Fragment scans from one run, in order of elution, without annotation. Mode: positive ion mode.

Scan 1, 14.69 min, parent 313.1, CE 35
strong, >20%: m/z 203.1
weak, <20%: m/z 111.0, 201.2, 253.2, 267.1, 268.2, 269.3, 294.4, 295.2, 303.9

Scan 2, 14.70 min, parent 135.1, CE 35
strong, >20%: m/z 88.9
weak, <20%: m/z 107.0, 117.0

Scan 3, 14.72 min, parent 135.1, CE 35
strong, >20%: m/z 88.0, 89.0
weak, <20%: m/z 86.9, 90.0, 107.1, 113.3, 114.4, 116.2, 117.0, 123.6

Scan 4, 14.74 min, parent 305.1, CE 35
strong, >20%: m/z 158.0, 261.1, 287.1
weak, <20%: m/z 202.2, 243.1, 259.2

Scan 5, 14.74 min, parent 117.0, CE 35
strong, >20%: m/z 71.0, 99.0
weak, <20%: m/z 75.0, 89.0, 96.1, 100.1, 104.9, 107.1

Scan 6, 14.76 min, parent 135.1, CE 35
strong, >20%: m/z 88.0, 89.0
weak, <20%: m/z 87.2, 90.1, 107.1, 113.3, 114.4, 115.8, 117.0, 123.6

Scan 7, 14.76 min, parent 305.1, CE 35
strong, >20%: m/z 158.1, 261.2, 287.1
weak, <20%: m/z 202.1, 243.2, 259.1

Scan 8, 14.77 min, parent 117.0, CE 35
strong, >20%: m/z 70.9, 89.0, 99.0
weak, <20%: m/z 74.2, 75.0, 96.2, 100.1, 105.1

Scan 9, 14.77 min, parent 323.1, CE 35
strong, >20%: m/z 305.1
weak, <20%: m/z 146.1, 161.1, 191.1, 260.2, 273.3, 277.1, 281.8, 291.1, 313.7

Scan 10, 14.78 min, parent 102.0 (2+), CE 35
strong, >20%: m/z 60.0, 75.1, 81.8, 85.0, 90.8
weak, <20%: m/z 56.9, 86.0, 111.1

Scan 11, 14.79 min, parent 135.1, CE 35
strong, >20%: m/z 88.0, 89.0
weak, <20%: m/z 87.1, 90.0, 107.1, 113.3, 114.4, 116.2, 117.1, 123.6

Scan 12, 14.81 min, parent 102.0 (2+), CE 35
strong, >20%: m/z 59.9, 75.0, 81.8, 85.1, 90.7
weak, <20%: m/z 57.0, 59.0, 61.0, 82.5, 85.9

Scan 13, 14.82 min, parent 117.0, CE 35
strong, >20%: m/z 71.0, 89.0, 99.0
weak, <20%: m/z 72.0, 75.0, 95.9, 100.0, 104.9

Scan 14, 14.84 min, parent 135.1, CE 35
strong, >20%: m/z 89.0
weak, <20%: m/z 107.0, 114.4, 117.0, 123.3

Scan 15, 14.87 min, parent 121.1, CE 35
strong, >20%: m/z 75.1, 93.0, 103.1, 121.1
weak, <20%: m/z 79.0, 89.1, 91.1, 94.1, 103.9, 111.7

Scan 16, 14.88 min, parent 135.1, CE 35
strong, >20%: m/z 89.0
weak, <20%: m/z 88.1, 107.1, 116.9

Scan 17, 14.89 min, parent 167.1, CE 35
strong, >20%: m/z 122.1
weak, <20%: m/z 120.0, 121.1, 150.0

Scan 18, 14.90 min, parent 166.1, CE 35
strong, >20%: m/z 120.1, 121.0
weak, <20%: m/z 149.0

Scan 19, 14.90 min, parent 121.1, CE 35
strong, >20%: m/z 93.1, 103.0, 121.1
weak, <20%: m/z 75.1, 79.0, 91.1, 94.2, 94.9, 104.0, 111.7

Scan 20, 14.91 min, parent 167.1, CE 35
strong, >20%: m/z 122.1
weak, <20%: m/z 121.1, 150.0

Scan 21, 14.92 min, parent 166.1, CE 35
strong, >20%: m/z 120.1, 121.1
weak, <20%: m/z 149.0

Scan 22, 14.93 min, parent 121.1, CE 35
strong, >20%: m/z 93.1, 103.1
weak, <20%: m/z 75.0, 79.0, 91.0, 93.9, 104.0, 111.5, 121.1

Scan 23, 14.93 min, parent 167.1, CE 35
strong, >20%: m/z 122.1
weak, <20%: m/z 120.2, 121.1, 150.1

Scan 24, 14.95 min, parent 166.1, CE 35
strong, >20%: m/z 120.1, 121.0
weak, <20%: m/z 149.0

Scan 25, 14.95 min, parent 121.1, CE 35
strong, >20%: m/z 93.0, 103.1
weak, <20%: m/z 62.1, 75.0, 79.0, 91.0, 94.0, 112.1, 116.9, 121.1

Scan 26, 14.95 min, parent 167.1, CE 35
strong, >20%: m/z 122.0
weak, <20%: m/z 120.1, 121.1, 150.1

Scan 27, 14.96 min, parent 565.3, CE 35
strong, >20%: m/z 166.1, 167.1
weak, <20%: m/z 325.0, 491.2, 547.0

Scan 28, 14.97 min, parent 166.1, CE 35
strong, >20%: m/z 120.1, 121.1
weak, <20%: m/z 149.0

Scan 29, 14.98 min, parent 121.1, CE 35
strong, >20%: m/z 93.0, 103.1, 121.1
weak, <20%: m/z 75.1, 79.0, 91.0, 94.1, 104.1

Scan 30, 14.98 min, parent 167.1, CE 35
strong, >20%: m/z 122.1
weak, <20%: m/z 120.1, 121.0, 150.0

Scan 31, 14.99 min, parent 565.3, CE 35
strong, >20%: m/z 166.1, 167.1
weak, <20%: m/z 324.4, 325.1, 399.3, 491.3, 547.1

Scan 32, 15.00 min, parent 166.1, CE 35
strong, >20%: m/z 120.1, 121.1
weak, <20%: m/z 149.0

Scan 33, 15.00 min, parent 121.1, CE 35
strong, >20%: m/z 93.0, 103.1
weak, <20%: m/z 91.1, 121.0

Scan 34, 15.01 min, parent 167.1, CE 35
strong, >20%: m/z 122.1
weak, <20%: m/z 120.1, 121.1, 150.1

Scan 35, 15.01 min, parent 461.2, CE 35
strong, >20%: m/z 167.1
weak, <20%: m/z 166.1, 443.2

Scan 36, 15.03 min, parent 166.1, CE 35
strong, >20%: m/z 120.1, 121.1
weak, <20%: m/z 149.1

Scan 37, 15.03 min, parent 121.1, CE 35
strong, >20%: m/z 93.0, 103.1
weak, <20%: m/z 74.9, 79.1, 91.0, 100.1, 104.1, 121.1

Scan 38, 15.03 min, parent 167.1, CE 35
strong, >20%: m/z 122.1
weak, <20%: m/z 120.1, 121.2, 149.9

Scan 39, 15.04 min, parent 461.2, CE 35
strong, >20%: m/z 167.1
weak, <20%: m/z 166.1, 443.2

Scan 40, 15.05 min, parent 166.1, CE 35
strong, >20%: m/z 120.1, 121.1
weak, <20%: m/z 149.1

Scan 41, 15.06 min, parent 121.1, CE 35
strong, >20%: m/z 93.1, 103.1, 121.2
weak, <20%: m/z 75.1, 79.1, 90.9, 100.1, 104.0, 109.4

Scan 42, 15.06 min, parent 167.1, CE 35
strong, >20%: m/z 122.0
weak, <20%: m/z 120.0, 121.1, 150.1

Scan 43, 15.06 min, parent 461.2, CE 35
strong, >20%: m/z 167.1
weak, <20%: m/z 166.1, 314.1, 443.1

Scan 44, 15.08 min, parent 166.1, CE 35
strong, >20%: m/z 120.1, 121.1
weak, <20%: m/z 149.0

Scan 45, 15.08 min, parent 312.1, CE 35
strong, >20%: m/z 231.0, 277.0
weak, <20%: m/z 105.0, 127.0, 248.9, 259.1, 266.1

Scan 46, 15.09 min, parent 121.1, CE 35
strong, >20%: m/z 93.0, 103.1
weak, <20%: m/z 74.0, 74.9, 79.0, 91.1, 100.0, 104.0, 121.2

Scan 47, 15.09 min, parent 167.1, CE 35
strong, >20%: m/z 122.1
weak, <20%: m/z 120.0, 121.1, 150.1

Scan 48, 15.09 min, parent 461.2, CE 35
strong, >20%: m/z 167.1
weak, <20%: m/z 166.1, 314.1, 415.0, 438.1, 442.3, 443.2

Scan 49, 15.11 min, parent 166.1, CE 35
strong, >20%: m/z 120.1, 121.1
weak, <20%: m/z 149.0

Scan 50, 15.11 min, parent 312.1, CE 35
strong, >20%: m/z 231.1, 276.9
weak, <20%: m/z 105.0, 127.0, 249.1, 259.1

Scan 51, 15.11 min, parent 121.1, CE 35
strong, >20%: m/z 75.1, 93.1, 103.0
weak, <20%: m/z 74.1, 93.9, 100.1, 104.0, 109.0, 111.8, 121.1

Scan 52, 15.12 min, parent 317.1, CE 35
strong, >20%: m/z 273.1
weak, <20%: m/z 227.2, 231.2, 248.2, 271.1, 299.2

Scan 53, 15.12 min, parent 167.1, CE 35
strong, >20%: m/z 122.1
weak, <20%: m/z 120.1, 121.1, 150.0

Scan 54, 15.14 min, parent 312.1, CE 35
strong, >20%: m/z 276.9
weak, <20%: m/z 105.1, 127.0, 230.5, 231.2, 249.0, 259.2, 266.1

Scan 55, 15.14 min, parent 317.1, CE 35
strong, >20%: m/z 273.2
weak, <20%: m/z 227.2, 231.1, 255.0, 271.1, 299.2, 307.5

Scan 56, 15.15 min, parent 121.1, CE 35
strong, >20%: m/z 75.1, 93.1, 103.0
weak, <20%: m/z 74.3, 79.1, 91.1, 92.4, 105.0, 109.5, 121.0

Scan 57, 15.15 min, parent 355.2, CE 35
strong, >20%: m/z 182.0, 336.9
weak, <20%: m/z 164.1, 302.3, 319.2

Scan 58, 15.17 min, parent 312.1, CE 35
strong, >20%: m/z 231.0, 276.9
weak, <20%: m/z 105.1, 127.0, 249.1, 259.1, 266.1, 294.2

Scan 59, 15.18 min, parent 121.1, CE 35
strong, >20%: m/z 75.0, 93.0, 103.1
weak, <20%: m/z 79.0, 91.1, 100.1, 105.1, 109.3, 111.4, 121.0

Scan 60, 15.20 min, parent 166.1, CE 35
strong, >20%: m/z 120.0
weak, <20%: m/z 149.1

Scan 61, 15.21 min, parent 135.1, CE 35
strong, >20%: m/z 89.0
weak, <20%: m/z 107.0, 117.1

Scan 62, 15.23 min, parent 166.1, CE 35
strong, >20%: m/z 120.1
weak, <20%: m/z 149.0

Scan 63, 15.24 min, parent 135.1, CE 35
strong, >20%: m/z 89.0
weak, <20%: m/z 88.1, 107.1, 117.0

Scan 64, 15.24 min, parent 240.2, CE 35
strong, >20%: m/z 195.1
weak, <20%: m/z 222.1

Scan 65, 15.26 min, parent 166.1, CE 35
strong, >20%: m/z 120.1
weak, <20%: m/z 149.1

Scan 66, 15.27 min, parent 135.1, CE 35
strong, >20%: m/z 89.1
weak, <20%: m/z 88.1, 107.0, 117.0

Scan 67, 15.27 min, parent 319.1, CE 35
strong, >20%: m/z 157.1, 301.1
weak, <20%: m/z 273.1, 274.3, 275.1, 276.1, 283.1, 287.1, 302.0, 309.9

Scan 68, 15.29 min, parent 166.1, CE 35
strong, >20%: m/z 120.1, 121.0
weak, <20%: m/z 125.9, 149.0

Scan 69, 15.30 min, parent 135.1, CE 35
strong, >20%: m/z 88.9
weak, <20%: m/z 107.1, 117.0

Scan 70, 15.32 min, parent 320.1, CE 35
strong, >20%: m/z 156.1, 173.1, 217.1, 235.1
weak, <20%: m/z 102.1, 120.1, 233.1, 276.2, 284.2, 302.2

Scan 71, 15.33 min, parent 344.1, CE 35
strong, >20%: m/z 129.0, 147.0, 240.8, 243.0, 261.0, 291.1, 298.2, 309.0, 325.4, 326.2

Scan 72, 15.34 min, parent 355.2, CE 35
strong, >20%: m/z 182.2, 337.1
weak, <20%: m/z 164.1, 319.1, 338.0

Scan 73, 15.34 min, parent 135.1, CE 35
strong, >20%: m/z 88.9
weak, <20%: m/z 107.0, 117.0

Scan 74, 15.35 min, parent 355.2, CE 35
strong, >20%: m/z 182.0, 337.1
weak, <20%: m/z 164.1, 183.0, 319.1, 320.2, 336.5, 338.1

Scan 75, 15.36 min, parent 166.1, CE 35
strong, >20%: m/z 120.0
weak, <20%: m/z 149.1

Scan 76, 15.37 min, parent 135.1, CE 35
strong, >20%: m/z 89.0
weak, <20%: m/z 88.0, 107.0, 117.0

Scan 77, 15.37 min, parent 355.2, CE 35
strong, >20%: m/z 182.1, 183.1, 337.3, 338.1
weak, <20%: m/z 164.1, 165.0, 303.2, 320.2, 321.2, 336.6

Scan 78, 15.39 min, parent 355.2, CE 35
strong, >20%: m/z 182.0, 337.1
weak, <20%: m/z 164.1, 183.1, 319.1, 338.1

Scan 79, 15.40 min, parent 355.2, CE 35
strong, >20%: m/z 182.0, 183.1, 337.6, 338.2
weak, <20%: m/z 164.1, 165.1, 320.2

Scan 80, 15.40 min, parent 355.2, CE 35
strong, >20%: m/z 183.1, 338.5, 339.1
weak, <20%: m/z 165.0, 182.1, 184.2, 303.3, 321.2, 337.5

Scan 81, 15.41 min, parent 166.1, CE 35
strong, >20%: m/z 120.1
weak, <20%: m/z 149.0

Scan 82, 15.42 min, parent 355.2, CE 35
strong, >20%: m/z 182.1, 337.1
weak, <20%: m/z 164.2, 183.2, 319.1, 338.1

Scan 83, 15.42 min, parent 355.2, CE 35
strong, >20%: m/z 182.1, 183.1, 338.1
weak, <20%: m/z 164.1, 165.1, 320.2, 337.2

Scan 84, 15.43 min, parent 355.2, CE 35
strong, >20%: m/z 183.1, 338.3, 339.2
weak, <20%: m/z 165.0, 182.2, 184.2, 303.3, 321.3, 347.7

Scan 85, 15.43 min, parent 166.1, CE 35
strong, >20%: m/z 120.1
weak, <20%: m/z 149.0

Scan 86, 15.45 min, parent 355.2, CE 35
strong, >20%: m/z 182.1, 337.1
weak, <20%: m/z 164.1, 183.1, 319.2, 338.1

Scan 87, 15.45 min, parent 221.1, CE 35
strong, >20%: m/z 91.0, 175.1, 203.1
weak, <20%: m/z 73.0, 117.0, 185.1, 204.2

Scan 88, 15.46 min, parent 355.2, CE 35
strong, >20%: m/z 182.1, 183.1, 337.5, 338.2
weak, <20%: m/z 164.2, 319.7, 320.4, 321.3, 339.3, 347.0

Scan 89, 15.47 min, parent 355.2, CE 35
strong, >20%: m/z 183.1, 338.5, 339.1
weak, <20%: m/z 165.2, 182.0, 184.1, 303.1, 321.2, 337.4, 347.9

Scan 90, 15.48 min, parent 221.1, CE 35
strong, >20%: m/z 90.0, 91.1, 175.1, 176.2, 184.1, 185.2, 202.2, 203.2
weak, <20%: m/z 116.0, 204.1

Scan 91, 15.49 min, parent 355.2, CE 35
strong, >20%: m/z 182.1, 337.1
weak, <20%: m/z 164.1, 239.2, 319.2

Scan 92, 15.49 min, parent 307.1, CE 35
strong, >20%: m/z 289.1
weak, <20%: m/z 245.2, 261.1

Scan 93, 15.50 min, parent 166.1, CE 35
strong, >20%: m/z 120.1
weak, <20%: m/z 124.0, 149.0

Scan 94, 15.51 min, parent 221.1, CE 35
strong, >20%: m/z 90.0, 91.0, 175.1, 184.1, 185.1, 202.2, 203.1
weak, <20%: m/z 117.1, 176.2, 204.1

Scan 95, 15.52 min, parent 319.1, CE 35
strong, >20%: m/z 157.1, 273.0, 283.2, 301.1
weak, <20%: m/z 185.0, 245.1, 276.3, 287.1, 291.0, 302.2

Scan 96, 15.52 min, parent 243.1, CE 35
strong, >20%: m/z 113.1, 153.1, 225.1
weak, <20%: m/z 112.0, 171.1

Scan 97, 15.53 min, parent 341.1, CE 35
strong, >20%: m/z 229.1, 322.4, 323.1
weak, <20%: m/z 184.9, 201.0, 265.1, 295.1, 305.2, 312.8, 331.4

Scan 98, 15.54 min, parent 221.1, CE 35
strong, >20%: m/z 90.0, 91.0, 175.1, 176.2, 184.1, 185.1, 202.2, 203.2
weak, <20%: m/z 117.1, 204.2

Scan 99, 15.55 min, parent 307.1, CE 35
strong, >20%: m/z 289.1
weak, <20%: m/z 245.2, 261.2

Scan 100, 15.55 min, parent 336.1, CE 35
strong, >20%: m/z 157.0, 301.0, 318.5
weak, <20%: m/z 139.1, 317.5

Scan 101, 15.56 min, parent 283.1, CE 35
strong, >20%: m/z 237.1
weak, <20%: m/z 135.1, 177.1

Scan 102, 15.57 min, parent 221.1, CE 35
strong, >20%: m/z 91.1, 175.2, 176.2, 185.1, 202.1, 203.1
weak, <20%: m/z 90.0, 117.0, 184.1, 204.2

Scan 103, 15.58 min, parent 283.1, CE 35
strong, >20%: m/z 237.2
weak, <20%: m/z 135.1, 177.1, 236.5

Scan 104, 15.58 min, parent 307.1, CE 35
strong, >20%: m/z 289.1
weak, <20%: m/z 245.2, 261.1

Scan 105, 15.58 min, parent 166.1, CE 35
strong, >20%: m/z 120.1
weak, <20%: m/z 149.0

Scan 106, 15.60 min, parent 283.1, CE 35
strong, >20%: m/z 236.3, 237.2
weak, <20%: m/z 135.0, 177.1, 238.2

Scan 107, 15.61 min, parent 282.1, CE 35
strong, >20%: m/z 236.2
weak, <20%: m/z 134.1, 135.1, 235.3, 237.2

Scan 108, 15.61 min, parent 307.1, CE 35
strong, >20%: m/z 289.1
weak, <20%: m/z 175.1, 245.2, 261.1

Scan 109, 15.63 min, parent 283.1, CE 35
strong, >20%: m/z 236.2, 237.2
weak, <20%: m/z 135.0, 177.2, 238.2

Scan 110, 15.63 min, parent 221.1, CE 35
strong, >20%: m/z 175.2
weak, <20%: m/z 91.0, 185.2, 203.1, 204.1

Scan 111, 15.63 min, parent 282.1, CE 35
strong, >20%: m/z 236.2
weak, <20%: m/z 134.1, 135.1, 177.1, 235.4, 237.2

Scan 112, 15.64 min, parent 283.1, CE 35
strong, >20%: m/z 238.3
weak, <20%: m/z 135.1, 136.1, 178.1, 237.4

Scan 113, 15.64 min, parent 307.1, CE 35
strong, >20%: m/z 289.1
weak, <20%: m/z 245.2, 261.2

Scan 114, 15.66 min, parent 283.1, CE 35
strong, >20%: m/z 236.2, 237.2
weak, <20%: m/z 134.2, 135.0, 177.2, 238.3

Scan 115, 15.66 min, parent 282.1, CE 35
strong, >20%: m/z 236.2
weak, <20%: m/z 134.1, 135.1, 177.2, 235.3, 237.3

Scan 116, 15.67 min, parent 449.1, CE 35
strong, >20%: m/z 143.0
weak, <20%: m/z 255.2, 289.0, 306.9, 319.2, 327.2, 403.0, 405.3, 430.6, 431.4

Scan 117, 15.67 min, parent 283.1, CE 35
strong, >20%: m/z 238.2
weak, <20%: m/z 135.1, 136.1, 178.1, 237.2

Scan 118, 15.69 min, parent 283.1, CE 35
strong, >20%: m/z 236.3, 237.2
weak, <20%: m/z 134.2, 135.1, 177.1, 238.2, 265.1

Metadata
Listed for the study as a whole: Medicago truncatula, blank sample
Instrument: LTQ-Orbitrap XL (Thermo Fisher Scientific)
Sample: organism: Medicago truncatula; treatment: 15N-labeled; tissue: shoot; cultivar: Jemalong A17
Project: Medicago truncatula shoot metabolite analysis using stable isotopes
